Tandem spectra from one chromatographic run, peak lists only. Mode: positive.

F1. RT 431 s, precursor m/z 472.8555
71.0903   24 / 85.1060   31 / 89.0643   92 / 133.0936   100 / 134.0967   14 / 144.0862   22 / 154.0963   13 / 166.0992   13 / 177.1225   54 / 189.0581   11
207.0636   14 / 221.1520   21 / 233.0849   21 / 251.0943   27 / 277.1097   21 / 289.1773   18 / 333.2077   26 / 375.2205   19 / 377.2385   12 / 450.3123   13

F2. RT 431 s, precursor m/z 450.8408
71.0907   13 / 85.1061   21 / 89.0645   84 / 133.0936   100 / 144.0864   14 / 166.0990   12 / 177.1224   50 / 181.0515   15 / 207.0665   25 / 218.1116   12
221.1511   18 / 233.0817   35 / 241.2285   18 / 251.0959   47 / 277.1117   50 / 289.1790   15 / 321.1417   21 / 333.2099   26 / 419.2506   15 / 428.2967   41
428.7984   18 / 437.2627   13

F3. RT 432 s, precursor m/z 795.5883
133.0936   1 / 793.5724   1 / 795.5891   100

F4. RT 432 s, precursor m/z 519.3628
89.0646   4 / 133.0938   4 / 144.0858   2 / 177.1238   3 / 333.2072   2 / 516.3533   12 / 516.8549   10 / 517.4009   37 / 519.3630   100

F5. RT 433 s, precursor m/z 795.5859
133.0930   1 / 793.5729   1 / 795.5863   100

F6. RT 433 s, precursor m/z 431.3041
89.0639   6 / 133.0938   6 / 207.0646   6 / 233.0833   7 / 251.0935   12 / 277.1111   12 / 321.1363   5 / 406.2813   10 / 406.7819   6 / 428.2948   74
428.7957   62 / 429.3019   24 / 429.3409   100 / 429.8000   5 / 431.3039   74

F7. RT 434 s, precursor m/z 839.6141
89.0643   1 / 133.0931   1 / 177.1224   1 / 835.6617   1 / 836.6666   1 / 837.5957   1 / 839.6147   100

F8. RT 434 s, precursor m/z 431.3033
89.0648   5 / 133.0932   5 / 207.0652   5 / 233.0827   5 / 251.0936   9 / 277.1095   10 / 406.2815   8 / 406.7830   5 / 428.2939   62 / 428.7966   63
429.3026   24 / 429.3410   100 / 429.7982   5 / 431.3034   60

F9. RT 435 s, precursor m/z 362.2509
161.0735   6 / 163.0376   5 / 163.0838   4 / 181.0489   5 / 183.0881   8 / 189.0525   5 / 207.0655   16 / 225.0759   4 / 227.1170   3 / 233.0825   14
249.1304   5 / 251.0940   20 / 252.0980   3 / 271.1446   5 / 275.2059   3 / 277.1107   20 / 295.1230   3 / 303.1286   3 / 321.1380   9 / 340.2369   14
340.7371   6 / 362.2516   100

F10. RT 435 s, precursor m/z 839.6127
89.0642   1 / 133.0932   1 / 177.1223   1 / 835.6580   1 / 836.6630   1 / 837.5961   1 / 839.6129   100

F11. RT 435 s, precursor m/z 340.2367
105.0392   11 / 145.0251   3 / 161.0734   9 / 163.0371   7 / 163.0839   9 / 181.0483   9 / 183.0888   4 / 189.0514   8 / 205.1037   4 / 207.0643   18
225.0762   5 / 227.1162   4 / 233.0824   17 / 249.1303   5 / 251.0935   27 / 252.1789   3 / 277.1111   16 / 296.2084   5 / 303.1271   5 / 318.2237   16
321.1385   11 / 340.2369   100

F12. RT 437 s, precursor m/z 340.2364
95.0904   3 / 105.0390   9 / 145.0257   4 / 161.0733   5 / 163.0358   9 / 163.0839   8 / 181.0475   6 / 183.0889   4 / 189.0523   5 / 205.1030   5
207.0640   19 / 225.0785   5 / 227.1179   4 / 233.0816   14 / 249.1306   5 / 251.0935   28 / 277.1103   19 / 303.1244   4 / 318.2212   14 / 318.7249   4
321.1366   9 / 340.2372   100

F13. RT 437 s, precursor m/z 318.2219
113.0658   9 / 145.0250   6 / 149.0685   8 / 150.0715   6 / 161.0746   12 / 163.0372   14 / 181.0486   15 / 183.0875   11 / 189.0538   9 / 205.1026   9
207.0644   24 / 225.0765   6 / 227.1143   9 / 233.0831   21 / 234.0875   3 / 251.0932   30 / 252.0953   3 / 275.2006   3 / 277.1109   26 / 296.2095   8
296.7103   3 / 318.2237   100

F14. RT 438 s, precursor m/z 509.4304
71.0891   14 / 85.1052   21 / 89.0639   91 / 133.0930   100 / 134.0967   9 / 177.1213   46 / 207.0637   7 / 221.1494   9 / 251.0936   15 / 274.1947   17
289.1749   9 / 296.2083   10 / 318.2209   10 / 327.2195   12 / 333.2086   16 / 340.2379   24 / 377.2350   8 / 475.3323   12 / 475.8319   7 / 483.3123   10
483.8158   7 / 507.3549   22

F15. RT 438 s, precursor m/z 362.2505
105.0384   3 / 161.0732   3 / 163.0348   6 / 163.0835   5 / 181.0482   3 / 183.0872   4 / 189.0529   6 / 205.1006   4 / 207.0638   17 / 225.0756   3
227.1147   4 / 233.0812   16 / 249.1300   4 / 251.0916   19 / 252.0970   2 / 271.1455   5 / 275.2026   3 / 277.1116   17 / 321.1387   6 / 340.2375   13
340.7404   4 / 362.2511   100

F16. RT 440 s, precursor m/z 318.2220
105.0398   5 / 119.0063   4 / 139.0586   6 / 145.0233   6 / 149.0680   9 / 150.0709   6 / 161.0737   19 / 163.0361   15 / 181.0471   17 / 183.0884   12
189.0536   14 / 205.1028   14 / 207.0659   34 / 225.0770   8 / 227.1167   8 / 233.0810   26 / 251.0935   40 / 252.0984   4 / 259.1008   4 / 277.1104   33
296.2095   16 / 318.2227   100

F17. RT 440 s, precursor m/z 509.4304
71.0891   9 / 85.1055   11 / 89.0640   79 / 111.1223   6 / 133.0923   100 / 177.1218   38 / 183.2210   6 / 207.0632   7 / 233.0830   5 / 251.0932   7
274.1963   9 / 277.1106   5 / 296.2084   14 / 296.7111   8 / 318.2234   9 / 327.2195   10 / 340.2377   34 / 340.7363   9 / 475.3295   8 / 483.3105   9
483.8201   7 / 507.3498   6

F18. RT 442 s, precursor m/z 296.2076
100.9964   8 / 119.0081   7 / 137.0180   6 / 139.0598   10 / 145.0246   17 / 148.0649   7 / 161.0732   30 / 163.0359   32 / 181.0490   23 / 183.0884   30
189.0527   11 / 205.1004   23 / 207.0650   59 / 225.0741   14 / 233.0824   39 / 251.0930   62 / 252.0935   4 / 274.1917   11 / 275.2055   5 / 277.1096   45
278.1123   5 / 296.2087   100

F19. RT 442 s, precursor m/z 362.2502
161.0731   6 / 163.0357   5 / 181.0474   4 / 183.0870   4 / 189.0531   6 / 205.1027   3 / 207.0659   15 / 225.0776   4 / 227.1163   4 / 233.0803   13
234.0843   3 / 249.1301   5 / 251.0927   22 / 252.0956   4 / 252.1799   3 / 271.1439   6 / 277.1097   17 / 318.2227   3 / 321.1387   8 / 340.2366   15
340.7397   6 / 362.2502   100

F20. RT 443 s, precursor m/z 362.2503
89.0276   5 / 145.0929   4 / 161.0740   8 / 163.0358   8 / 163.0853   3 / 181.0491   6 / 183.0897   4 / 189.0537   5 / 205.1015   5 / 207.0643   19
225.0759   5 / 227.1165   4 / 233.0823   18 / 249.1308   4 / 251.0939   27 / 271.1464   5 / 277.1117   17 / 318.2228   3 / 321.1392   11 / 340.2375   19
340.7379   6 / 362.2517   100

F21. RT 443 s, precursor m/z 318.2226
89.0278   12 / 105.0368   6 / 139.0594   6 / 145.0255   8 / 149.0656   7 / 150.0706   7 / 161.0729   15 / 163.0354   19 / 181.0472   16 / 183.0882   16
189.0542   10 / 205.1019   11 / 207.0651   28 / 225.0759   7 / 227.1171   9 / 233.0839   21 / 251.0932   40 / 252.0964   5 / 277.1110   37 / 296.2096   12
303.1292   4 / 318.2233   100

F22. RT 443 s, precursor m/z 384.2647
145.0244   3 / 148.0638   3 / 149.0550   2 / 161.0737   5 / 163.0365   6 / 181.0478   4 / 183.0880   5 / 189.0533   5 / 205.1007   3 / 207.0648   12
225.0756   4 / 230.1670   3 / 233.0816   12 / 249.1317   2 / 251.0935   20 / 277.1105   16 / 293.1565   3 / 321.1399   7 / 362.2510   10 / 362.7523   6
365.1656   3 / 384.2650   100

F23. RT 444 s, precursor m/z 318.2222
89.0263   7 / 105.0381   5 / 119.0086   4 / 139.0585   5 / 145.0249   6 / 149.0684   9 / 150.0703   7 / 161.0740   16 / 163.0363   21 / 181.0470   11
183.0864   13 / 189.0526   10 / 205.1028   13 / 207.0640   29 / 225.0766   7 / 227.1163   12 / 233.0827   26 / 251.0931   42 / 277.1101   31 / 295.1211   4
296.2098   14 / 318.2225   100

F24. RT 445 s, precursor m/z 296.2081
100.9960   8 / 119.0068   6 / 137.0187   7 / 139.0598   9 / 145.0243   10 / 148.0626   4 / 161.0721   27 / 163.0358   24 / 181.0478   23 / 183.0880   24
189.0530   16 / 205.1021   21 / 207.0647   54 / 225.0746   8 / 233.0812   33 / 251.0935   57 / 259.0990   8 / 274.1945   11 / 275.2076   4 / 277.1100   33
278.1150   5 / 296.2081   100

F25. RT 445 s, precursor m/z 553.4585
71.0881   6 / 85.1054   12 / 89.0639   50 / 113.1381   4 / 133.0928   66 / 134.0963   5 / 177.1222   30 / 183.2200   6 / 221.1512   6 / 251.0944   5
296.2097   15 / 318.2220   17 / 318.7262   7 / 340.2362   100 / 340.7382   38 / 341.2401   9 / 362.2509   7 / 384.2647   5 / 487.3868   4 / 504.3536   7
519.3572   6 / 550.3902   5

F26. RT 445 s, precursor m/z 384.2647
145.0240   4 / 163.0364   5 / 181.0473   5 / 189.0540   5 / 207.0641   16 / 210.9783   10 / 214.0325   5 / 228.9913   19 / 230.1646   5 / 233.0819   12
242.0633   6 / 247.0011   5 / 251.0931   23 / 267.0461   5 / 277.1088   17 / 285.0542   9 / 321.1385   10 / 329.0481   5 / 355.2344   5 / 362.2501   11
362.7532   5 / 384.2649   100

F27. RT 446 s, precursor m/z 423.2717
134.9910   11 / 153.0025   46 / 162.9874   34 / 180.9989   100 / 182.0022   5 / 199.0103   16 / 237.0650   5

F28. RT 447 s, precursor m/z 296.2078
100.9974   7 / 119.0072   7 / 139.0585   7 / 145.0239   11 / 148.0656   5 / 161.0735   27 / 163.0358   21 / 181.0469   20 / 182.0799   4 / 183.0875   27
189.0531   17 / 205.1011   18 / 207.0646   39 / 225.0759   10 / 233.0814   35 / 234.0848   3 / 251.0932   47 / 252.0970   6 / 274.1946   12 / 277.1086   31
278.1148   4 / 296.2085   100

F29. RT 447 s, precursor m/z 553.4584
71.0896   8 / 85.1055   18 / 87.0479   5 / 89.0637   86 / 99.1210   6 / 133.0926   99 / 134.0964   7 / 177.1209   35 / 183.2193   10 / 221.1514   5
296.2075   16 / 296.7088   9 / 318.2208   15 / 318.7234   7 / 340.2361   100 / 340.7373   37 / 341.2396   8 / 362.2496   7 / 371.2473   9 / 487.3816   7
504.3528   10 / 550.3911   5

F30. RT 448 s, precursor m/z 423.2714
134.9904   11 / 153.0025   42 / 162.9874   32 / 180.9988   100 / 182.0026   5 / 199.0101   16 / 237.0640   5

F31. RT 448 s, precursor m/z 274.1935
136.9377   18 / 139.0581   14 / 145.0250   25 / 161.0727   52 / 163.0361   34 / 174.9567   20 / 181.0477   28 / 183.0868   48 / 189.0537   22 / 192.9673   49
207.0640   67 / 210.9787   81 / 225.0770   14 / 226.9743   23 / 228.9896   100 / 233.0812   34 / 239.0481   13 / 247.0014   13 / 251.0918   65 / 257.0581   24
267.0433   21 / 274.1942   62

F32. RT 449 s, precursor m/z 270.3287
102.9303   7 / 146.0008   13 / 154.9495   10 / 163.0360   9 / 172.9595   13 / 174.9558   22 / 181.0463   9 / 182.9814   7 / 192.9669   38 / 207.0618   10
208.9617   12 / 210.9786   64 / 226.9736   15 / 228.9897   100 / 239.0499   9 / 244.9852   13 / 247.0017   8 / 251.0942   7 / 254.9714   10 / 257.0589   13
267.0426   19 / 270.3289   34

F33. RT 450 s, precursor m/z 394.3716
69.0742   6 / 71.0886   8 / 85.1050   21 / 89.0633   100 / 107.0745   9 / 111.1213   6 / 127.1536   6 / 133.0921   94 / 134.0941   9 / 139.0584   5
151.1022   21 / 177.1189   18 / 183.2207   6 / 195.1327   88 / 230.1669   18 / 274.1946   6 / 277.1109   7 / 337.2284   7 / 355.2327   20 / 373.2473   5
377.3443   19 / 391.7751   14

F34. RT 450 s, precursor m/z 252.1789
100.9958   26 / 113.0417   11 / 119.0078   20 / 126.0494   29 / 137.0174   13 / 139.0583   35 / 143.0086   6 / 145.0240   28 / 146.0266   5 / 148.0665   17
160.0654   11 / 161.0734   74 / 163.0359   76 / 181.0468   46 / 189.0516   31 / 205.0470   6 / 207.0634   100 / 210.9769   6 / 225.0758   15 / 228.9891   11
233.0811   40 / 252.1788   25

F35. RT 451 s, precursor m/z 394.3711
71.0900   16 / 85.1055   33 / 89.0636   84 / 99.1215   5 / 107.0753   10 / 127.1541   9 / 133.0911   76 / 134.0977   7 / 139.0575   5 / 151.1044   41
177.1209   19 / 183.2155   5 / 195.1321   100 / 196.1358   7 / 230.1664   16 / 233.0793   4 / 251.0909   6 / 252.1805   4 / 355.2358   7 / 377.3445   15
391.7866   4 / 392.2766   6

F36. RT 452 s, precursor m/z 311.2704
105.0372   16 / 121.1050   4 / 131.0920   5 / 145.1086   5 / 147.0579   4 / 149.0678   42 / 221.0831   5 / 311.2708   100

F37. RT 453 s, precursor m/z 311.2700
95.0877   4 / 105.0393   13 / 149.0675   44 / 247.1724   4 / 256.1703   7 / 261.1292   4 / 261.1725   4 / 311.2711   100

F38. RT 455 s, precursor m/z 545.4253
337.1198   1 / 487.3828   1 / 503.3482   1 / 543.4102   2 / 545.4252   100

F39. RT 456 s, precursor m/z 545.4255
487.3794   1 / 503.3493   1 / 543.4099   2 / 545.4260   100

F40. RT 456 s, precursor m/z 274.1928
100.9959   6 / 119.0065   11 / 126.0494   13 / 137.0204   9 / 139.0590   29 / 145.0232   25 / 148.0641   12 / 160.0654   8 / 161.0728   100 / 163.0351   54
171.0432   5 / 181.0472   35 / 183.0871   64 / 189.0527   30 / 207.0631   88 / 208.0719   5 / 225.0750   13 / 233.0783   40 / 251.0911   61 / 252.1001   7
252.1777   6 / 274.1935   55

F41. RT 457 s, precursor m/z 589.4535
547.3736   1 / 587.4384   3 / 589.4545   100

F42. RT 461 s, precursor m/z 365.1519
243.1071   6 / 245.0752   5 / 294.2926   5 / 300.8973   5 / 363.2483   5 / 365.1524   100

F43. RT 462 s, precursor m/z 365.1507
159.1292   4 / 365.1497   100

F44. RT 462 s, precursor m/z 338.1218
98.9802   41 / 116.9916   27 / 133.1094   15 / 145.1116   22 / 147.1247   19 / 159.0035   17 / 177.0140   23 / 195.0255   14 / 338.1228   100

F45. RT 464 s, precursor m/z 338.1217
98.9784   100 / 102.9730   15 / 116.9898   41 / 135.0030   25 / 145.1071   25 / 147.1216   17 / 159.0040   84 / 159.1243   43 / 177.0129   61 / 338.1210   88

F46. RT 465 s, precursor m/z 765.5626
393.2760   1 / 762.5260   1 / 763.4932   1 / 763.5390   1 / 765.5634   100

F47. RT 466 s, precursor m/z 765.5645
337.1222   1 / 393.2778   1 / 762.5459   1 / 763.4908   1 / 763.5486   1 / 765.5643   100

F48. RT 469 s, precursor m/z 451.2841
85.1036   2 / 89.0626   6 / 133.0912   10 / 159.1240   2 / 163.1205   3 / 175.1165   5 / 177.1147   3 / 205.1660   14 / 215.1507   5 / 229.1682   10
230.1718   2 / 233.1623   9 / 239.1605   5 / 247.1845   3 / 265.1933   2 / 395.2179   9 / 396.2270   2 / 435.3406   7 / 448.3233   4 / 449.2868   3
449.3347   4 / 451.2838   100

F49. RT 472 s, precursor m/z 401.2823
399.3234   100 / 401.2832   54

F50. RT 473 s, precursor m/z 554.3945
89.0634   1 / 117.0945   1 / 133.0936   2 / 175.1412   1 / 177.1179   1 / 313.2077   1 / 327.2138   1 / 371.2549   1 / 405.2317   1 / 537.4581   1
538.4490   1 / 551.2829   1 / 551.3922   3 / 551.8882   2 / 552.3740   1 / 552.4157   1 / 554.3942   100

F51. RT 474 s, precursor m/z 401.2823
113.0631   5 / 125.0260   5 / 163.0833   7 / 399.3227   100 / 401.2818   59

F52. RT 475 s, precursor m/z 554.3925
81.0749   1 / 89.0614   1 / 117.0957   1 / 133.0912   2 / 175.1401   1 / 313.2085   1 / 327.2136   1 / 371.2511   1 / 389.2650   1 / 447.3125   1
481.2907   1 / 495.3632   1 / 505.3509   1 / 551.3910   5 / 551.8886   1 / 552.3848   2 / 552.4101   2 / 554.3936   100

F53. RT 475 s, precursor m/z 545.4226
233.0858   1 / 337.1168   1 / 543.4070   1 / 545.4226   100

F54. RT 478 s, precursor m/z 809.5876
184.0815   1 / 337.1167   2 / 338.1256   1 / 365.1473   1 / 449.3106   1 / 465.3464   1 / 495.2769   3 / 496.2735   1 / 496.3570   1 / 806.5368   1
806.5908   1 / 807.5219   1 / 807.5944   1 / 808.0458   1 / 809.5887   100

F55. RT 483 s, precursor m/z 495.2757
89.0632   10 / 133.0925   8 / 383.1450   4 / 385.1577   11 / 386.1590   5 / 439.2141   24 / 441.2267   28 / 442.2307   5 / 492.3513   4 / 493.3466   100
495.2741   73

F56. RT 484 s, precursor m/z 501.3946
498.2911   1 / 499.3701   1 / 501.3948   100

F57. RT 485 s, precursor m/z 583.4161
85.1041   1 / 89.0625   4 / 103.0781   1 / 117.0970   1 / 133.0909   5 / 157.1096   1 / 175.1413   1 / 177.1190   2 / 221.1473   1 / 239.1585   1
241.2615   1 / 267.1653   1 / 285.2926   1 / 337.1165   1 / 559.3491   1 / 567.4723   1 / 577.3704   1 / 580.4009   2 / 580.9034   1 / 581.3889   3
581.4955   1 / 583.4153   100

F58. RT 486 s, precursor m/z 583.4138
89.0627   1 / 267.1667   1 / 447.3004   1 / 580.4092   1 / 580.9104   1 / 581.3481   1 / 581.4081   1 / 581.4590   1 / 583.4145   100

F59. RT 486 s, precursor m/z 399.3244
163.0781   5 / 337.1169   5 / 377.2551   4 / 383.3382   3 / 397.3064   19 / 399.3245   100

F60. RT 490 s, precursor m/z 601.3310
177.0350   3 / 179.0741   15 / 213.0363   2 / 259.0432   16 / 315.1083   40 / 316.1108   6 / 371.1351   2 / 427.1985   2 / 443.1951   4 / 445.2085   2
471.1927   10 / 472.1942   3 / 499.2604   11 / 500.2635   3 / 501.2753   5 / 527.2556   14 / 528.2586   5 / 545.2678   17 / 546.2720   5 / 599.4341   3
601.3317   100

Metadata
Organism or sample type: Homo sapiens
Mass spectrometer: impact
Sample: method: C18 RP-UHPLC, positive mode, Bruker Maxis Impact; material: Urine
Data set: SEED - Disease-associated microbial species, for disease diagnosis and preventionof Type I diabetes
